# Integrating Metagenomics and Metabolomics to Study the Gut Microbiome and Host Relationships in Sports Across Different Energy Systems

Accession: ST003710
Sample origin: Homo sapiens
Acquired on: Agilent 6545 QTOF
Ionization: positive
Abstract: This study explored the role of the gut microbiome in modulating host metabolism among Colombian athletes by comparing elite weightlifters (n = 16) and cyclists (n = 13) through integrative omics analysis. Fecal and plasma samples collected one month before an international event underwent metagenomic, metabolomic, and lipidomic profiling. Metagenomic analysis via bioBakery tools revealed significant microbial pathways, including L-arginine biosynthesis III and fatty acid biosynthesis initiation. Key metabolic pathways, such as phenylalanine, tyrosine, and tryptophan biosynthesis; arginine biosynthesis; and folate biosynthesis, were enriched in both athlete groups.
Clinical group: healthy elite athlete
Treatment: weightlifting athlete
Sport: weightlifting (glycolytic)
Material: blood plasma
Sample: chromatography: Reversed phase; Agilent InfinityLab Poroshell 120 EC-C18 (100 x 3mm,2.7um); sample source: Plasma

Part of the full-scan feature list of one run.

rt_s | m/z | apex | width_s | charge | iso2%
954 | 816.589 | 1.3e4 | 7 | 1 | -
954 | 313.167 | 1.0e4 | 5 | - | -
955 | 801.554 | 1.0e5 | 8 | 1 | 17
955 | 406.330 | 7.4e4 | 8 | 1 | 6
955 | 219.175 | 3.6e4 | 8 | 1 | -
956 | 338.343 | 5.7e5 | 9 | 1 | -
956 | 321.316 | 1.4e4 | 9 | - | -
956 | 339.381 | 1.4e4 | 9 | - | -
958 | 813.620 | 3.1e4 | 180 | - | -
958 | 755.535 | 1.8e4 | 5 | 2 | -
958 | 813.679 | 1.1e4 | 149 | - | -
959 | 744.556 | 3.4e4 | 61 | - | -
959 | 281.248 | 2.6e4 | 5 | - | -
959 | 557.458 | 1.2e4 | 5 | 1 | -
960 | 563.429 | 3.5e4 | 5 | 1 | -
960 | 733.519 | 2.8e4 | 5 | 2 | -
963 | 711.506 | 3.2e4 | 5 | 2 | -
965 | 784.647 | 5.5e4 | 87 | - | -
965 | 469.390 | 2.5e4 | 4 | 1 | -
965 | 774.599 | 1.2e4 | 146 | - | -
965 | 284.295 | 1.1e4 | 5 | - | -
966 | 689.493 | 3.1e4 | 5 | 2 | -
966 | 577.484 | 3.1e4 | 5 | 1 | -
967 | 780.555 | 9.8e5 | 4 | 1 | -
967 | 782.570 | 4.8e5 | 6 | - | -
967 | 808.585 | 2.8e5 | 93 | - | -
967 | 828.553 | 1.3e5 | 4 | 1 | -
967 | 832.585 | 1.2e5 | 7 | 1 | -
967 | 796.528 | 8.3e4 | 6 | 1 | -
967 | 725.558 | 7.9e4 | 4 | 1 | -
967 | 804.554 | 5.2e4 | 5 | 1 | -
967 | 811.667 | 3.5e4 | 145 | - | -
967 | 798.539 | 3.2e4 | 6 | 1 | 15
967 | 792.590 | 2.8e4 | 74 | 1 | -
967 | 723.542 | 2.4e4 | 4 | - | -
967 | 836.616 | 2.2e4 | 170 | - | -
967 | 766.537 | 1.8e4 | 6 | 1 | -
967 | 752.522 | 1.8e4 | 5 | 1 | -
967 | 822.543 | 1.7e4 | 7 | 1 | -
967 | 745.559 | 1.6e4 | 61 | - | -
967 | 856.585 | 1.5e4 | 6 | - | -
967 | 824.556 | 1.5e4 | 8 | 1 | 22
967 | 790.574 | 1.5e4 | 6 | - | -
967 | 833.647 | 1.4e4 | 6 | - | -
967 | 797.589 | 1.4e4 | 35 | 1 | -
967 | 816.590 | 1.3e4 | 6 | 1 | -
967 | 772.620 | 1.3e4 | 56 | - | -
967 | 854.571 | 1.1e4 | 7 | 1 | -
967 | 814.570 | 1.1e4 | 5 | 1 | -
967 | 858.599 | 1.1e4 | 7 | 1 | -
967 | 727.575 | 1.0e4 | 50 | - | -
968 | 809.650 | 1.6e4 | 69 | - | -
968 | 746.604 | 1.5e4 | 183 | - | -
969 | 758.575 | 1.5e6 | 108 | 1 | -
969 | 785.591 | 2.4e5 | 129 | - | -
969 | 667.480 | 4.6e4 | 4 | 2 | -
969 | 785.651 | 4.0e4 | 113 | - | -
970 | 760.586 | 7.9e5 | 119 | 1 | -
971 | 405.374 | 1.2e4 | 5 | - | -
972 | 645.467 | 5.6e4 | 5 | 2 | -
973 | 773.591 | 1.5e4 | 125 | - | -
974 | 281.248 | 3.3e4 | 5 | 1 | -
974 | 563.429 | 2.4e4 | 5 | 1 | -
975 | 623.454 | 6.2e4 | 5 | 2 | -
975 | 310.311 | 4.9e4 | 5 | 1 | -
976 | 518.370 | 1.8e4 | 4 | 1 | -
976 | 381.301 | 1.1e4 | 4 | - | -
977 | 758.668 | 1.5e5 | 34 | - | -
977 | 759.642 | 9.3e4 | 106 | - | -
977 | 601.441 | 7.0e4 | 5 | 2 | -
977 | 763.596 | 1.4e4 | 135 | - | -
979 | 696.652 | 1.4e4 | 17 | 1 | 19
979 | 575.468 | 1.3e4 | 6 | 1 | -
979 | 593.478 | 1.1e4 | 6 | - | -
980 | 579.427 | 6.9e4 | 5 | 2 | -
982 | 730.540 | 5.1e4 | 44 | 1 | -
983 | 557.414 | 6.7e4 | 5 | 2 | -
983 | 1096.795 | 1.4e4 | 5 | 1 | -
983 | 548.901 | 1.1e4 | 5 | 2 | -
983 | 557.456 | 1.1e4 | 5 | - | -
986 | 535.401 | 6.3e4 | 5 | 2 | -
986 | 1052.769 | 1.7e4 | 5 | 1 | -
986 | 526.888 | 1.0e4 | 5 | 2 | -
989 | 513.388 | 4.3e4 | 4 | 2 | -
989 | 772.588 | 3.1e4 | 109 | - | -
989 | 1008.742 | 2.0e4 | 4 | 1 | 22
989 | 504.875 | 1.6e4 | 5 | 2 | -
989 | 494.567 | 1.3e4 | 5 | 1 | -
990 | 336.327 | 2.6e4 | 4 | 1 | -
992 | 964.716 | 2.4e4 | 4 | 1 | 18
992 | 491.375 | 2.2e4 | 4 | 2 | -
992 | 577.483 | 1.9e4 | 5 | 1 | -
992 | 406.330 | 1.5e4 | 5 | 1 | -
992 | 340.358 | 1.2e4 | 7 | 1 | -
992 | 341.306 | 1.2e4 | 4 | - | -
992 | 482.861 | 1.1e4 | 5 | 2 | -
994 | 640.589 | 4.0e4 | 5 | 1 | 11
995 | 920.691 | 2.7e4 | 5 | 1 | 20
995 | 563.430 | 1.3e4 | 7 | 1 | -
996 | 531.409 | 2.1e4 | 13 | 1 | 13
996 | 484.343 | 1.1e4 | 4 | 1 | -
997 | 876.664 | 3.3e4 | 5 | 1 | -
997 | 610.578 | 1.7e4 | 6 | 1 | -
997 | 416.353 | 1.6e4 | 5 | - | -
997 | 731.605 | 1.5e4 | 108 | - | -
997 | 666.605 | 1.2e4 | 9 | 1 | -
997 | 837.620 | 1.1e4 | 150 | - | -
998 | 684.204 | 6.7e4 | 42 | 1 | 52
998 | 628.195 | 1.7e4 | 4 | 1 | 37
998 | 371.102 | 1.5e4 | 5 | - | -
1000 | 832.636 | 4.7e4 | 5 | 1 | -
1000 | 366.374 | 1.6e4 | 7 | 1 | -
1001 | 730.595 | 3.0e4 | 41 | - | -
1002 | 758.685 | 2.0e4 | 22 | - | -
1003 | 788.610 | 9.7e4 | 52 | 1 | 8
1003 | 628.196 | 1.5e4 | 5 | - | -
1005 | 729.593 | 5.7e4 | 38 | - | -
1006 | 744.585 | 5.3e4 | 7 | 1 | -
1007 | 578.487 | 1.3e4 | 5 | - | -
1007 | 596.498 | 1.1e4 | 4 | - | -
1008 | 700.559 | 3.4e4 | 5 | - | -
1008 | 746.570 | 1.6e4 | 117 | - | -
1009 | 568.430 | 3.5e4 | 4 | 1 | 15
1010 | 802.538 | 2.0e4 | 28 | 1 | -
1011 | 656.532 | 3.3e4 | 4 | 1 | -
1013 | 612.507 | 2.9e4 | 5 | 1 | 13
1014 | 664.459 | 9.3e4 | 29 | 1 | 6
1014 | 407.390 | 1.7e4 | 5 | 1 | -
1014 | 281.248 | 1.1e4 | 8 | - | -
1014 | 814.625 | 1.1e4 | 171 | 1 | -
1015 | 880.479 | 1.7e4 | 72 | - | -
1015 | 465.392 | 1.0e4 | 5 | - | -
1016 | 568.479 | 2.9e4 | 4 | 1 | -
1016 | 787.664 | 2.8e4 | 12 | - | -
1016 | 680.482 | 2.8e4 | 27 | 1 | -
1016 | 591.461 | 1.4e4 | 6 | 1 | -
1017 | 663.456 | 2.2e5 | 25 | - | -
1017 | 366.374 | 1.3e4 | 8 | 1 | -
1018 | 524.453 | 2.5e4 | 5 | 1 | -
1019 | 480.427 | 2.0e4 | 5 | 1 | -
1020 | 593.478 | 2.1e4 | 6 | 1 | -
1020 | 615.461 | 2.1e4 | 5 | 1 | -
1020 | 575.469 | 1.9e4 | 6 | 1 | -
1020 | 764.542 | 1.8e4 | 34 | - | -
1020 | 419.374 | 1.3e4 | 5 | 1 | -
1021 | 756.556 | 6.2e4 | 48 | - | -
1021 | 673.530 | 1.8e4 | 23 | 1 | -
1021 | 682.547 | 1.1e4 | 5 | - | -
1021 | 881.481 | 1.1e4 | 66 | - | -
1021 | 375.348 | 1.0e4 | 6 | - | -
1023 | 520.437 | 6.5e4 | 15 | 1 | 8
1024 | 566.413 | 4.0e4 | 4 | 1 | 11
1024 | 638.521 | 1.3e4 | 5 | 1 | -
1025 | 595.495 | 8.2e4 | 7 | 1 | 10
1025 | 577.484 | 7.8e4 | 9 | 1 | 15
1025 | 610.185 | 4.5e4 | 20 | - | -
1025 | 559.473 | 1.7e4 | 18 | 1 | -
1025 | 435.349 | 1.1e4 | 8 | - | -
1025 | 633.451 | 1.1e4 | 10 | - | -
1026 | 522.598 | 1.8e4 | 8 | 1 | -
1026 | 594.494 | 1.4e4 | 6 | - | -
1027 | 585.271 | 6.0e5 | 6 | 1 | 6
1027 | 299.140 | 5.2e5 | 6 | 1 | 2
1027 | 584.264 | 5.2e5 | 7 | - | -
1027 | 283.108 | 9.8e4 | 5 | 1 | -
1027 | 581.241 | 9.4e4 | 5 | 1 | -
1027 | 583.255 | 5.4e4 | 5 | - | -
1027 | 1042.688 | 3.9e4 | 4 | 1 | -
1027 | 607.253 | 2.7e4 | 7 | 1 | -
1027 | 241.097 | 1.8e4 | 4 | - | -
1027 | 1070.718 | 1.4e4 | 4 | 1 | -
1027 | 1068.703 | 1.2e4 | 4 | 1 | -
1027 | 255.113 | 1.1e4 | 4 | - | -
1027 | 295.108 | 1.1e4 | 6 | - | -
1027 | 867.371 | 1.0e4 | 4 | 1 | -
1028 | 611.185 | 2.6e4 | 21 | - | -
1028 | 286.131 | 2.5e4 | 7 | 1 | -
1028 | 612.184 | 2.1e4 | 21 | - | -
1028 | 603.222 | 1.8e4 | 6 | 1 | -
1028 | 550.469 | 1.5e4 | 5 | 1 | -
1029 | 506.441 | 1.2e4 | 6 | 1 | -
1029 | 279.232 | 2.2e4 | 14 | 1 | -
1029 | 332.332 | 1.3e4 | 175 | - | -
1030 | 780.555 | 4.9e5 | 8 | 1 | -
1030 | 808.585 | 1.5e5 | 23 | 1 | -
1030 | 832.586 | 4.5e4 | 23 | - | -
1030 | 802.538 | 3.5e4 | 5 | 1 | -
1030 | 757.559 | 3.0e4 | 48 | - | -
1030 | 575.468 | 2.7e4 | 5 | 1 | -
1030 | 790.575 | 2.5e4 | 5 | 1 | -
1030 | 828.553 | 2.2e4 | 6 | 1 | -
1030 | 830.567 | 1.3e4 | 5 | 1 | -
1030 | 798.541 | 1.2e4 | 11 | 1 | 22
1030 | 557.457 | 1.2e4 | 5 | 1 | -
1030 | 597.450 | 1.2e4 | 5 | 1 | -
1030 | 505.426 | 1.1e4 | 5 | - | -
1030 | 553.484 | 1.1e4 | 5 | 1 | -
1030 | 523.438 | 1.1e4 | 6 | - | -
1031 | 758.650 | 9.4e4 | 5 | - | -
1031 | 796.528 | 2.3e4 | 22 | 1 | -
